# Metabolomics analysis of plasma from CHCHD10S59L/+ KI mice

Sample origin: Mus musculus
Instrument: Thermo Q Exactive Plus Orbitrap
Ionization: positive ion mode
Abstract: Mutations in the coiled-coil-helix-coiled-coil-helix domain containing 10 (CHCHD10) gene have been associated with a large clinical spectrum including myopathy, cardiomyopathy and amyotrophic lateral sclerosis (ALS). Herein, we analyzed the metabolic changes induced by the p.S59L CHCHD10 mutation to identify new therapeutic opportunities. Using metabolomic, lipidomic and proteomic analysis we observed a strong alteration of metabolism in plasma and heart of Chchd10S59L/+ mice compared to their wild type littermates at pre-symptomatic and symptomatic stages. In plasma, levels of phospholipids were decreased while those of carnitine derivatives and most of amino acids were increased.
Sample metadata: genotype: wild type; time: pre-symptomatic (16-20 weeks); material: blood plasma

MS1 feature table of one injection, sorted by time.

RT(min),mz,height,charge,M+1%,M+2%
9.84,468.310,7.7e5,-,-,-
9.84,420.287,6.1e5,-,-,-
9.84,520.021,4.8e5,-,-,-
9.84,534.797,3.4e5,-,-,-
9.84,132.102,1.5e6,1,10,-
9.84,766.994,7.9e5,2,85,-
9.84,782.968,6.2e5,-,-,-
9.84,619.257,3.8e5,-,-,-
9.85,519.827,8.6e5,-,-,-
9.85,535.802,3.9e5,-,-,-
9.85,169.978,3.4e5,-,-,-
9.85,224.012,2.7e5,-,-,-
9.85,496.623,8.9e5,-,-,-
9.85,177.096,2.9e5,-,-,-
9.86,125.000,1.5e6,-,-,-
9.86,61.041,5.4e5,-,-,-
9.86,508.324,7.7e5,-,-,-
9.86,783.468,3.3e5,-,-,-
9.86,58.065,2.8e5,-,-,-
9.87,172.134,3.3e5,-,-,-
9.87,496.050,1.5e6,1,29,-
9.87,58.065,2.7e5,-,-,-
9.88,478.330,1.9e6,1,49,-
9.88,496.640,9.9e5,1,32,-
9.88,596.265,8.7e5,1,41,-
9.88,508.828,4.5e5,-,-,-
9.88,478.314,3.9e5,-,-,-
9.88,522.798,1.3e6,-,-,-
9.88,564.316,8.8e5,1,41,-
9.88,770.466,6.3e5,-,-,-
9.88,756.496,4.7e5,-,-,-
9.88,136.112,4.5e5,-,-,-
9.88,327.009,3.4e5,-,-,-
9.88,495.470,2.7e5,-,-,-
9.89,754.994,1.4e6,2,106,-
9.89,98.985,1.0e6,-,-,-
9.89,391.285,4.4e5,-,-,-
9.89,599.441,3.7e5,-,-,-
9.89,215.085,3.6e5,-,-,-
9.89,166.063,3.0e5,-,-,-
